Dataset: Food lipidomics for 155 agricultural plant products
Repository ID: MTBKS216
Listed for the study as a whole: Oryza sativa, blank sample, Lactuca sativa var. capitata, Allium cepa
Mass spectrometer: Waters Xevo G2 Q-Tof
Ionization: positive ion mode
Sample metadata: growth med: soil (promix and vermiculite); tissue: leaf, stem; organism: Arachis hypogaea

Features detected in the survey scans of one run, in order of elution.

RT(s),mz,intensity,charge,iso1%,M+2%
477,891.676,9.4e2,-,-,-
477,1000.851,9.2e2,-,-,-
477,190.957,8.4e2,-,-,-
478,917.695,1.5e3,1,43,-
478,885.761,1.2e3,-,-,-
478,984.813,6.9e2,-,-,-
478,897.600,5.9e2,-,-,-
478,971.818,5.8e2,1,66,-
478,392.282,4.0e2,-,-,-
479,910.784,1.7e3,-,-,-
479,832.742,9.0e2,-,-,-
479,756.547,5.6e2,-,-,-
479,1014.833,4.2e2,-,-,-
479,985.650,3.5e2,-,-,-
480,794.729,1.7e3,-,-,-
480,1012.853,1.5e3,1,101,-
480,999.829,3.9e2,-,-,-
481,858.749,1.9e3,-,-,-
481,758.567,1.0e3,-,-,-
481,1008.853,8.7e2,-,-,-
481,949.790,5.4e2,-,-,-
481,970.812,5.4e2,-,-,-
481,971.792,3.5e2,-,-,-
482,859.764,1.1e3,-,-,-
482,749.623,7.3e2,-,-,-
482,783.729,1.4e3,-,-,-
482,902.816,6.6e2,-,-,-
482,1027.884,5.8e2,-,-,-
482,691.498,5.4e2,-,-,-
482,784.579,3.9e2,-,-,-
483,796.733,6.9e2,-,-,-
483,1008.866,5.2e2,-,-,-
483,824.751,5.1e2,-,-,-
483,834.740,4.7e2,-,-,-
483,155.121,3.6e2,-,-,-
483,147.933,1.2e3,-,-,-
483,688.488,5.7e2,1,42,-
483,873.583,5.0e2,-,-,-
483,796.782,3.8e2,-,-,-
483,786.600,3.5e2,-,-,-
484,852.801,9.0e2,1,59,-
484,641.589,6.4e2,-,-,-
484,897.556,5.8e2,-,-,-
484,898.548,5.2e2,2,62,-
484,893.530,4.7e2,-,-,-
484,833.737,3.4e2,-,-,-
484,923.787,1.1e3,-,-,-
484,190.960,7.4e2,-,-,-
484,535.421,5.8e2,-,-,-
484,716.533,4.6e2,-,-,-
484,338.343,4.4e2,-,-,-
484,1009.844,4.1e2,-,-,-
484,835.757,3.6e2,-,-,-
484,183.152,3.6e2,-,-,-
485,659.618,1.3e3,-,-,-
485,901.731,8.0e2,-,-,-
485,734.674,6.8e2,-,-,-
485,852.757,6.2e2,-,-,-
485,759.687,6.0e2,-,-,-
485,957.831,5.3e2,-,-,-
485,139.123,4.9e2,-,-,-
485,848.742,3.9e2,-,-,-
485,1026.884,3.5e2,-,-,-
486,939.830,1.2e3,-,-,-
486,924.808,8.9e2,-,-,-
486,1130.307,6.2e2,-,-,-
486,759.563,5.8e2,-,-,-
486,963.802,5.4e2,-,-,-
486,171.145,3.9e2,-,-,-
486,782.722,1.9e3,1,55,-
486,391.284,1.4e3,-,-,-
486,691.506,5.4e2,-,-,-
486,872.740,4.8e2,-,-,-
487,718.546,5.9e2,-,-,-
487,925.791,4.6e2,-,-,-
487,909.520,4.0e2,-,-,-
487,746.697,3.3e2,-,-,-
487,631.619,3.2e2,-,-,-
487,170.129,1.4e3,-,-,-
487,147.931,1.3e3,-,-,-
487,409.386,1.2e3,-,-,-
487,821.748,8.3e2,-,-,-
487,538.437,5.4e2,-,-,-
487,894.545,5.4e2,-,-,-
487,775.669,5.1e2,-,-,-
487,734.729,4.6e2,-,-,-
487,429.372,4.3e2,-,-,-
487,774.538,3.6e2,-,-,-
487,410.381,3.5e2,-,-,-
488,809.739,9.2e2,-,-,-
488,755.721,9.0e2,-,-,-
488,778.656,6.0e2,-,-,-
488,777.650,5.7e2,-,-,-
488,795.603,3.5e2,-,-,-
488,813.720,1.8e3,-,-,-
488,885.765,1.4e3,-,-,-
488,477.443,1.2e3,-,-,-
488,708.663,8.9e2,1,72,-
488,1071.349,5.7e2,1,61,-
488,786.708,5.0e2,-,-,-
